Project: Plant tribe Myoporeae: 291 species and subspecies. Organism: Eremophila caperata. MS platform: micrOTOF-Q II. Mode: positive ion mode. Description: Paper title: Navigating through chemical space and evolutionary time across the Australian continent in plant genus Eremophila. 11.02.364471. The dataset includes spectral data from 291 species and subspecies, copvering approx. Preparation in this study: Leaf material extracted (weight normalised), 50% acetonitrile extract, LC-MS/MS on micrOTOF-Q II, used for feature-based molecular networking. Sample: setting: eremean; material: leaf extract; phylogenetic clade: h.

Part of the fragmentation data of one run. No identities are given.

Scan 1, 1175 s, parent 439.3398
> 20 %: m/z 95.0850; 109.1021; 189.1634; 191.1766; 203.1803; 204.1846; 205.1955
≤ 20 %: m/z 83.0820; 105.0674; 119.0854; 121.0988; 123.1176; 133.1019; 135.1144; 137.1316; 147.1145; 149.1344; 161.1296; 163.1463; 192.1865; 201.1621; 206.1949; 207.1773; 217.1911; 221.1869; 235.1685; 247.1623; 249.1872

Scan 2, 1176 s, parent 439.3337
> 20 %: m/z 95.0843; 107.0854; 109.1006; 123.1158; 135.1164; 137.1299; 149.1341; 161.1318; 163.1485; 189.1615; 191.1813; 201.1610; 203.1776; 205.1925; 235.1686
≤ 20 %: m/z 81.0702; 119.0862; 121.0983; 133.0986; 147.1179; 177.1596; 190.1678; 192.1806; 206.1963; 217.1949; 231.2081; 247.1713; 249.1846

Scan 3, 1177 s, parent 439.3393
> 20 %: m/z 109.0996; 135.1127; 149.1304; 189.1604; 191.1776; 203.1780; 205.1951; 217.1893
≤ 20 %: m/z 69.0676; 95.0892; 107.0810; 121.1037; 123.1142; 133.1005; 137.1333; 147.1196; 161.1325; 163.1467; 175.1493; 190.1590; 201.1641; 204.1801; 215.1812; 221.1900; 231.2139; 235.1781; 249.1804; 257.2185

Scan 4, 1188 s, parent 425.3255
> 20 %: m/z 95.0882; 107.0816; 111.0787; 121.1062; 123.1100; 163.1481; 187.1413; 189.1563; 201.1675; 407.3265; 408.3340
≤ 20 %: m/z 108.0850; 119.0823; 122.1018; 137.0935; 161.1315; 173.1312; 190.1618; 205.1573; 229.1875; 245.1931; 255.2104; 271.2157; 303.2122; 313.2468; 409.4132

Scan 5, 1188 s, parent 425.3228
> 20 %: m/z 95.0833; 109.1036; 111.0787; 121.0974; 135.1193; 151.1102; 159.1180; 161.1397; 162.1386; 163.1458; 173.1277; 175.1485; 187.1433; 189.1726; 201.1605; 205.1573; 293.2148; 311.2529; 313.2502; 407.3313; 408.3229
≤ 20 %: m/z 107.0808; 133.0998; 191.1568; 193.1635; 208.2040; 219.1732; 231.1750

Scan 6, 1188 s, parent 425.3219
> 20 %: m/z 95.0851; 111.0801; 121.1017; 123.1197; 135.1265; 161.1376; 187.1483; 189.1583; 201.1622; 205.1557; 215.1784; 299.2250; 407.3280; 408.3371
≤ 20 %: m/z 81.0686; 109.0977; 145.1526; 163.1380; 175.1456; 177.1615; 177.1921; 185.1276; 191.1980; 202.1675; 219.1723; 298.2512; 313.2509; 389.3005

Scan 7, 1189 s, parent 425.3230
> 20 %: m/z 95.0859; 107.0784; 109.1006; 111.0798; 121.1024; 137.0959; 137.1276; 145.0986; 173.1318; 187.1515; 189.1604; 201.1664; 205.1601; 206.1554; 219.1731; 407.3292; 408.3393; 408.3966
≤ 20 %: m/z 119.0871; 135.0762; 147.1160; 179.1273; 191.1740; 215.1819; 220.1786; 225.1580; 261.1695; 313.2454

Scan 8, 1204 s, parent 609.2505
> 20 %: m/z 591.2601

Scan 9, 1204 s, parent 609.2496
> 20 %: m/z 137.0618; 206.0928; 263.1935; 299.2057; 380.1055; 531.2159; 591.2590; 591.3294; 593.2362

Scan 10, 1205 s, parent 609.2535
> 20 %: m/z 109.0957; 159.0792; 193.1090; 277.2670; 532.3002; 549.2435; 562.0978; 591.2535; 592.2654

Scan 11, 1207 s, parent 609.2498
> 20 %: m/z 121.1032; 175.0950; 275.2018; 349.1899; 444.2177; 549.2888; 572.3993; 591.2686; 592.2657; 593.2693; 593.4491

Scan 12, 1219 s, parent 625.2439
> 20 %: m/z 493.2643; 521.2452; 522.2952; 523.2054; 538.2483; 539.2489; 565.2369; 566.2385; 581.2679; 582.2511; 607.2428; 608.2791; 609.4465; 623.4332

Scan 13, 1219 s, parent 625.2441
> 20 %: m/z 277.2331; 295.2036; 473.2798; 475.2328; 504.2552; 538.2611; 565.2233; 566.2861; 581.3009; 607.2507; 608.2513

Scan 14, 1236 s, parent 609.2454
> 20 %: m/z 94.0662; 147.0871; 281.1775; 591.2487; 592.2679

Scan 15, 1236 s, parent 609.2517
> 20 %: m/z 136.1272; 560.2341; 579.4019; 591.2817; 592.2675; 592.3431; 594.2267

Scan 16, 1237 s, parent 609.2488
> 20 %: m/z 559.2225; 591.2584; 592.2603; 593.2495
≤ 20 %: m/z 299.2124

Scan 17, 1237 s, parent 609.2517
> 20 %: m/z 531.2339; 591.2528; 592.2608
≤ 20 %: m/z 299.1762; 532.2479; 532.3682; 535.2220; 559.2601; 592.1859; 594.2756; 605.5004; 607.3396

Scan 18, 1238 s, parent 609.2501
> 20 %: m/z 531.2355; 591.2571; 592.2561
≤ 20 %: m/z 287.2425; 489.2039; 513.2837; 515.2921; 532.2477; 549.2635; 549.3254; 550.2493; 559.2503; 560.2411; 578.2374; 591.7670; 593.2727; 600.8754

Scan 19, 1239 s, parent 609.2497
> 20 %: m/z 591.2587; 592.2561
≤ 20 %: m/z 299.1912; 475.2732; 505.7419; 518.1360; 531.2305; 532.2236; 550.2243; 550.3081; 559.2363; 560.2208; 577.2474; 593.2392

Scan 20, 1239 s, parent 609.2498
> 20 %: m/z 591.2601; 592.2541
≤ 20 %: m/z 531.2311; 532.2249; 550.2446; 559.2457; 560.1992; 591.4097; 593.2606; 593.3167

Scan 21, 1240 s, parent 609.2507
> 20 %: m/z 591.2567; 592.2619
≤ 20 %: m/z 174.1007; 341.2510; 493.2452; 516.2239; 531.2307; 532.2455; 549.2415; 550.2858; 559.2298; 560.2266; 560.2784; 577.2408; 578.3671; 593.2418; 593.3172

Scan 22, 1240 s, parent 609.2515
> 20 %: m/z 591.2610; 592.2636
≤ 20 %: m/z 531.2282; 531.2958; 532.2363; 549.2726; 550.2473; 550.3252; 559.2238; 560.2231; 577.2411; 592.4483; 593.2504

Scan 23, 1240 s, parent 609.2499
> 20 %: m/z 591.2574; 592.2620
≤ 20 %: m/z 531.2363; 531.3253; 532.2341; 549.2516; 549.3535; 550.2521; 550.3176; 551.3007; 559.2401; 577.2911; 591.4559; 593.2603; 606.0453

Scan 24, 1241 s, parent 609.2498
> 20 %: m/z 531.2264; 591.2584; 592.2580
≤ 20 %: m/z 229.1702; 271.2150; 498.7246; 503.2620; 550.2888; 559.2141; 560.2471; 605.8906

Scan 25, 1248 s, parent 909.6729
> 20 %: m/z 409.3439; 437.3430; 438.3415; 455.3498; 456.3578
≤ 20 %: m/z 95.0931; 109.0994; 177.0522; 177.1638; 187.1332; 191.1761; 201.1677; 205.1566; 249.1794; 259.1658; 261.1852; 327.2130; 343.2509; 391.3381; 410.3574; 438.4632; 439.3471; 439.4306; 457.3611

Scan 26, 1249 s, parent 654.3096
> 20 %: m/z 581.2426; 637.3032; 638.3033
≤ 20 %: m/z 582.2233; 637.4659; 638.5208; 639.3079; 640.4068

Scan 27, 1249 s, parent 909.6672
> 20 %: m/z 437.3380; 455.3498; 456.3515
≤ 20 %: m/z 109.1001; 177.1626; 201.1650; 203.1802; 249.1828; 259.1659; 261.1809; 391.3270; 409.3441; 410.3469; 438.3450; 457.3651

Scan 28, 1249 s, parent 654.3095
> 20 %: m/z 581.2404; 637.3013; 638.2986
≤ 20 %: m/z 525.1810; 526.1262; 582.2388; 637.0019; 637.4986; 639.3137; 639.4528

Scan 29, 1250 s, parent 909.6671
> 20 %: m/z 437.3383; 455.3484; 456.3521
≤ 20 %: m/z 109.0961; 177.1616; 178.1604; 189.1637; 203.1774; 249.1831; 261.1836; 391.3301; 409.3455; 410.3513; 438.3412; 439.3406; 457.3560

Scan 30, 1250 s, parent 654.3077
> 20 %: m/z 581.2315; 637.2993; 638.3082
≤ 20 %: m/z 295.2452; 393.0594; 393.1006; 581.3083; 582.2476; 583.2663; 639.3144

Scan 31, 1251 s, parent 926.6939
> 20 %: m/z 437.3373; 455.3468; 456.3495; 472.3741
≤ 20 %: m/z 177.1568; 409.3470; 411.3257; 438.3313; 456.4496; 457.3688; 457.4346; 473.3803

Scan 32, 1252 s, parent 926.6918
> 20 %: m/z 455.3486; 456.3526; 472.3763; 473.3777
≤ 20 %: m/z 409.3433; 411.3514; 437.3364; 438.3371; 455.5553; 456.5314; 457.3488; 474.3795; 909.6828; 910.7131

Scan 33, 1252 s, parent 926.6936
> 20 %: m/z 437.3379; 455.3495; 456.3544; 472.3748; 473.3737
≤ 20 %: m/z 261.2045; 409.3391; 410.3637; 438.3460; 456.4604; 457.3577; 474.3818; 909.6707

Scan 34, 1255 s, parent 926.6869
> 20 %: m/z 437.3352; 455.3470; 456.3518; 472.3745
≤ 20 %: m/z 177.1678; 328.7054; 329.2430; 409.3438; 410.3471; 438.3529; 457.3479; 473.3817; 549.1691; 811.3235; 910.6801

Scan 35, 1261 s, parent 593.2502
> 20 %: m/z 366.2157; 591.2612; 591.3284
≤ 20 %: m/z 347.1691; 393.2479; 468.2640; 533.2422

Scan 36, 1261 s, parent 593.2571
> 20 %: m/z 239.1014; 301.1518; 591.2568; 591.4183

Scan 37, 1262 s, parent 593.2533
> 20 %: m/z 139.1519; 533.2499; 591.2523
≤ 20 %: m/z 505.2592; 567.5225

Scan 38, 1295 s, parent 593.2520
> 20 %: m/z 192.1381; 273.2079; 533.3345; 534.2504

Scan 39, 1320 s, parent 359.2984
> 20 %: m/z 67.0542; 71.0847; 81.0680; 83.0864; 85.1009; 95.0841; 97.1014; 109.1009; 341.2998
≤ 20 %: m/z 57.0711; 58.0751; 68.0692; 69.0706; 72.0860; 85.0327; 86.1090; 99.1167; 103.0738; 111.1147; 123.1155; 125.1324; 137.1285; 159.1356; 249.2460; 267.2680; 285.2748; 341.3486; 342.3075

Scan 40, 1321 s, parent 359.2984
> 20 %: m/z 69.0676; 71.0848; 81.0683; 83.0855; 85.1004; 95.0847; 97.1012; 109.0992; 267.2637
≤ 20 %: m/z 57.0675; 67.0541; 72.0878; 86.1017; 89.0583; 96.0877; 99.1142; 110.1021; 111.1158; 113.1348; 123.1153; 125.1520; 127.1535; 137.1319; 249.2569; 249.2891; 285.2794; 303.2963; 341.3001

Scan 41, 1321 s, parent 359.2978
> 20 %: m/z 67.0540; 69.0684; 71.0853; 81.0691; 83.0848; 85.1009; 95.0851; 97.1001; 109.1011; 123.1150; 137.1306; 267.2654
≤ 20 %: m/z 72.0897; 75.0416; 85.0605; 89.0584; 96.0865; 99.1157; 111.1172; 113.1382; 127.1468; 151.1454; 183.2223; 249.2606; 268.2727; 285.2761; 341.3073; 342.3061

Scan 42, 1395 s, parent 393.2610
> 20 %: m/z 376.2598; 377.2636
≤ 20 %: m/z 293.1832; 302.1750; 378.2668

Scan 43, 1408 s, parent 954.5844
> 20 %: m/z 333.2415; 335.2540; 337.2730; 613.4791; 614.4837
≤ 20 %: m/z 107.0932; 127.0382; 137.1308; 149.1481; 163.0685; 243.2072; 261.2177; 325.1012; 336.2617; 336.3230; 338.2489; 338.3345; 342.1280; 595.4703; 596.4662; 614.6177; 615.4743; 758.5096; 891.6591; 954.5852

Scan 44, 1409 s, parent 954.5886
> 20 %: m/z 335.2594; 336.2533; 613.4792; 614.4793
≤ 20 %: m/z 103.0365; 145.0469; 163.0600; 177.1264; 241.1883; 259.2043; 260.2057; 261.2245; 333.2425; 337.2718; 463.3646; 544.4088; 595.4724; 596.4675; 606.7382; 614.6562; 615.4841

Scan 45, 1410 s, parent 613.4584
> 20 %: m/z 95.0878; 135.1131; 260.1970; 261.2175; 333.2504; 335.2520; 337.2633; 365.2932; 595.4597; 596.4615
≤ 20 %: m/z 81.0703; 173.1301; 217.1956; 259.2004; 262.2212; 283.1982; 342.3187; 399.2848; 529.3912; 539.5187; 564.6819

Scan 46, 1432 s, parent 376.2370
> 20 %: m/z 292.1947; 293.1819; 302.1887; 303.1855

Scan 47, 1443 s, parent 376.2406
> 20 %: m/z 209.1290; 292.1868; 293.1839; 302.1961; 303.1797; 358.2370

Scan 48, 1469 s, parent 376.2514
> 20 %: m/z 376.2560
≤ 20 %: m/z 101.0661; 209.1294; 292.2155; 293.1980; 302.1814

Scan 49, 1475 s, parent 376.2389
> 20 %: m/z 266.9694; 275.1677; 292.2064; 294.1748; 302.1835; 302.2444

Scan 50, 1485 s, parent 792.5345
> 20 %: m/z 335.2554; 336.2622; 613.4748
≤ 20 %: m/z 83.0970; 91.0521; 93.0673; 161.1296; 259.1989; 261.2199; 317.2499; 333.2419; 334.2231; 337.2734; 338.2645; 369.2542; 411.2792; 595.4614; 596.4705; 614.4901

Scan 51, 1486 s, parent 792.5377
> 20 %: m/z 261.2240; 335.2557; 336.2605; 595.4665; 613.4749; 614.4720
≤ 20 %: m/z 109.0957; 145.0970; 149.1294; 242.2047; 259.1957; 263.2319; 333.2363; 337.2605; 337.3239; 596.4758; 613.5547; 615.5311; 792.5281
